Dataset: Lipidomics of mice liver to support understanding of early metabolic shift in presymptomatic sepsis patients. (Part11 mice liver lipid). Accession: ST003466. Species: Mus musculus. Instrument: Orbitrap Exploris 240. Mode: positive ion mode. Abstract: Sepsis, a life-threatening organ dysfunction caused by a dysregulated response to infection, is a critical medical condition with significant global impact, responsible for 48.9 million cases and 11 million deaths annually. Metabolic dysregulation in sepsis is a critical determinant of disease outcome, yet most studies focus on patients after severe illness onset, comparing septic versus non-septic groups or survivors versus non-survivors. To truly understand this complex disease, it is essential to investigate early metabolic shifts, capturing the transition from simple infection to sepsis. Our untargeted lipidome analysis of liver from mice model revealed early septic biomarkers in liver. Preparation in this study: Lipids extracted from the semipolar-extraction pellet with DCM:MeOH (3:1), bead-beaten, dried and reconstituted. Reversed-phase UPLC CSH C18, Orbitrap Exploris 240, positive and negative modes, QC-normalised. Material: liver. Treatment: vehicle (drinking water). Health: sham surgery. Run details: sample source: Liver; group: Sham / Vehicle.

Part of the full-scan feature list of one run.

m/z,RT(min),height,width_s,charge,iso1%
702.214,4.82,5.3e5,14,-,-
876.560,4.82,2.8e5,4,-,-
288.922,4.83,3.2e5,52,-,-
798.562,4.83,3.0e5,4,-,-
612.162,4.83,2.4e5,14,-,-
573.126,4.83,2.1e5,4,1,41
373.098,4.83,1.8e5,4,-,-
555.196,4.84,2.8e5,4,-,-
818.590,4.84,2.5e5,10,1,56
580.228,4.84,2.2e5,4,1,45
843.514,4.84,2.1e5,5,1,59
821.534,4.84,2.0e5,5,-,-
338.342,4.84,1.7e5,16,-,-
751.619,4.85,9.6e5,5,1,49
376.313,4.85,5.9e5,5,2,58
856.640,4.87,1.7e5,7,-,-
608.463,4.88,1.9e5,9,1,40
783.110,4.91,6.4e5,5,1,70
745.154,4.91,6.3e5,5,1,69
842.590,4.91,2.9e5,6,1,46
555.441,4.91,2.0e5,7,-,-
804.226,4.92,5.0e5,4,1,61
818.238,4.92,2.6e5,5,1,73
752.546,4.94,3.3e5,5,1,46
696.483,4.94,3.1e5,5,1,51
836.199,4.95,6.3e5,6,1,73
645.475,4.96,3.7e5,7,2,91
662.535,4.96,2.1e5,7,-,-
728.523,4.98,2.0e5,7,1,43
519.139,4.99,4.4e5,5,1,48
503.108,4.99,2.0e5,5,1,46
878.569,5.02,9.2e5,6,1,53
786.507,5.03,6.1e5,5,1,52
469.365,5.08,5.8e5,5,1,45
430.377,5.08,3.2e5,5,1,21
448.391,5.08,2.7e5,5,1,33
429.373,5.09,6.9e5,5,-,-
772.549,5.10,7.2e5,6,1,46
590.481,5.10,2.3e5,6,1,39
814.559,5.13,2.0e5,6,1,50
535.170,5.14,2.9e5,5,1,47
552.197,5.14,2.2e5,5,1,47
788.544,5.17,8.1e5,6,1,45
900.560,5.17,4.7e5,5,1,58
926.249,5.18,2.1e5,6,-,-
927.249,5.18,2.1e5,5,1,88
650.500,5.20,2.5e5,7,1,36
678.532,5.22,4.7e5,7,1,48
627.424,5.22,2.6e5,7,1,52
686.182,5.24,1.3e6,5,1,68
802.535,5.24,8.6e5,6,1,45
669.155,5.24,4.2e5,5,1,64
714.215,5.24,2.8e5,5,1,61
864.506,5.26,2.4e5,6,1,49
818.241,5.27,7.2e5,6,1,65
634.507,5.27,2.1e5,7,1,40
804.226,5.28,1.6e6,5,1,71
783.109,5.28,1.2e6,5,1,72
767.135,5.28,9.1e5,5,1,72
745.153,5.28,1.8e5,4,1,64
701.559,5.30,4.4e5,7,1,41
788.196,5.30,2.1e5,5,1,77
914.682,5.30,1.9e5,3,-,-
790.558,5.31,5.5e5,6,1,44
462.147,5.31,5.5e5,7,1,46
773.532,5.31,2.5e5,5,-,-
612.200,5.31,2.1e5,7,1,57
830.494,5.32,5.3e5,6,1,50
445.120,5.32,4.0e5,11,1,36
846.460,5.32,2.7e5,5,1,46
868.442,5.32,1.9e5,6,1,51
426.431,5.33,1.9e5,5,-,-
826.536,5.35,5.5e5,7,1,55
888.506,5.35,1.8e5,5,-,-
704.213,5.36,2.5e5,22,-,-
933.694,5.38,2.0e5,7,-,-
762.507,5.39,5.5e5,6,1,44
611.365,5.39,2.4e5,5,-,-
698.274,5.40,2.1e6,5,1,70
593.158,5.40,1.5e6,5,1,47
684.454,5.40,4.5e5,6,1,58
941.229,5.40,4.1e5,5,1,77
940.229,5.40,3.8e5,6,-,-
704.522,5.40,3.7e5,10,2,50
355.070,5.40,3.7e5,5,1,23
726.305,5.40,3.2e5,6,1,57
203.081,5.40,1.9e5,9,-,-
912.197,5.41,1.0e6,6,1,74
712.292,5.41,3.6e5,5,1,65
804.266,5.41,2.6e5,12,1,63
968.261,5.41,2.4e5,5,1,91
691.171,5.41,2.0e5,5,-,-
612.371,5.41,1.9e5,5,-,-
697.253,5.42,2.2e5,5,-,-
716.229,5.45,4.7e5,5,1,65
834.527,5.46,2.4e5,9,1,63
557.457,5.49,5.5e5,5,1,42
630.546,5.49,5.4e5,5,1,40
880.584,5.49,2.1e5,5,1,41
897.481,5.50,5.9e5,6,1,57
837.621,5.50,3.0e5,7,1,49
419.314,5.50,1.8e5,7,2,36
859.533,5.51,1.5e6,6,1,47
881.515,5.51,1.1e6,5,1,47
599.504,5.51,1.1e6,5,1,44
736.491,5.51,3.4e5,6,1,37
819.242,5.52,5.2e5,5,1,83
767.136,5.52,3.4e5,6,1,74
903.497,5.52,2.9e5,5,1,59
784.110,5.52,2.5e5,5,-,-
965.467,5.52,2.2e5,7,1,59
832.294,5.52,2.0e5,8,-,-
833.296,5.52,1.8e5,7,1,78
762.180,5.53,2.2e6,5,1,65
790.212,5.53,1.8e6,5,1,72
818.241,5.53,6.0e5,5,-,-
804.225,5.53,5.9e5,6,1,73
783.110,5.53,3.1e5,6,-,-
785.108,5.53,2.4e5,6,1,46
745.154,5.53,1.9e5,5,1,62
517.903,5.54,6.7e5,6,2,56
1034.798,5.54,2.0e5,5,1,60
769.558,5.58,2.4e5,9,-,-
738.507,5.61,1.2e6,7,1,50
768.555,5.61,4.5e5,9,-,-
968.261,5.64,6.2e5,5,1,83
613.200,5.64,2.8e5,5,1,44
774.564,5.65,1.8e6,6,1,44
912.197,5.65,1.5e6,5,1,75
940.229,5.65,8.6e5,6,1,81
954.242,5.65,2.9e5,5,1,74
731.201,5.65,2.5e5,5,-,-
923.497,5.66,4.0e5,6,-,-
203.086,5.66,3.7e5,9,-,-
626.522,5.66,3.3e5,5,-,-
612.200,5.66,3.2e5,7,-,-
920.540,5.66,2.5e5,7,-,-
930.605,5.66,2.1e5,5,-,-
982.509,5.66,1.9e5,7,-,-
868.525,5.68,7.0e5,6,1,65
907.532,5.68,6.9e5,6,1,54
914.522,5.68,4.5e5,6,1,49
698.500,5.68,3.6e5,6,-,-
741.042,5.68,2.1e5,6,-,-
986.531,5.68,2.0e5,6,1,62
806.263,5.68,1.7e5,9,-,-
202.078,5.69,2.0e6,9,1,12
885.549,5.69,9.4e5,6,1,55
575.503,5.69,5.6e5,6,1,47
743.542,5.69,2.4e5,5,-,-
928.590,5.69,1.9e5,5,-,-
991.480,5.69,1.9e5,5,-,-
835.533,5.70,7.8e5,6,1,51
625.519,5.70,6.7e5,6,-,-
857.515,5.70,3.9e5,6,-,-
726.530,5.70,2.1e5,5,-,-
274.274,5.70,2.0e5,69,-,-
924.503,5.70,1.8e5,7,-,-
802.535,5.71,1.3e6,6,1,37
806.496,5.71,2.6e5,6,-,-
873.480,5.71,2.2e5,6,-,-
818.510,5.71,2.0e5,6,1,55
812.523,5.72,6.0e5,7,1,56
742.537,5.72,4.2e5,7,-,-
434.762,5.72,2.4e5,8,-,-
742.245,5.73,2.1e6,5,1,71
752.521,5.73,6.9e5,6,1,40
714.214,5.73,5.5e5,7,1,54
468.389,5.73,2.6e5,42,-,-
858.520,5.73,1.9e5,6,-,-
765.517,5.73,1.9e5,6,-,-
836.199,5.74,1.2e6,5,1,71
557.457,5.74,4.6e5,8,1,42
865.231,5.74,3.3e5,6,1,77
826.595,5.75,2.4e5,9,-,-
597.449,5.75,2.3e5,6,-,-
630.546,5.75,2.2e5,7,1,41
826.535,5.76,3.4e5,7,1,57
864.231,5.77,4.4e5,7,-,-
810.528,5.80,2.8e5,11,1,53
912.197,5.82,2.0e6,7,1,80
968.260,5.82,9.2e5,6,1,86
954.244,5.82,3.2e5,7,1,82
934.127,5.82,1.9e5,5,-,-
935.126,5.82,1.8e5,6,1,48
933.126,5.83,1.9e5,7,-,-
940.228,5.84,1.2e6,7,1,73
689.559,5.84,7.6e5,7,1,48
654.247,5.85,8.9e5,5,1,57
371.101,5.86,6.2e5,8,1,37
445.120,5.86,2.9e5,7,1,30
902.575,5.88,6.7e5,9,1,54
861.549,5.88,4.9e5,6,1,39
883.531,5.88,3.5e5,6,1,41
878.575,5.89,1.4e6,7,1,52
601.519,5.89,3.2e5,7,-,-
368.389,5.89,1.8e5,5,-,-
517.903,5.92,2.9e5,6,2,58
814.535,5.93,3.1e5,7,1,54
804.226,5.94,5.6e5,5,1,57
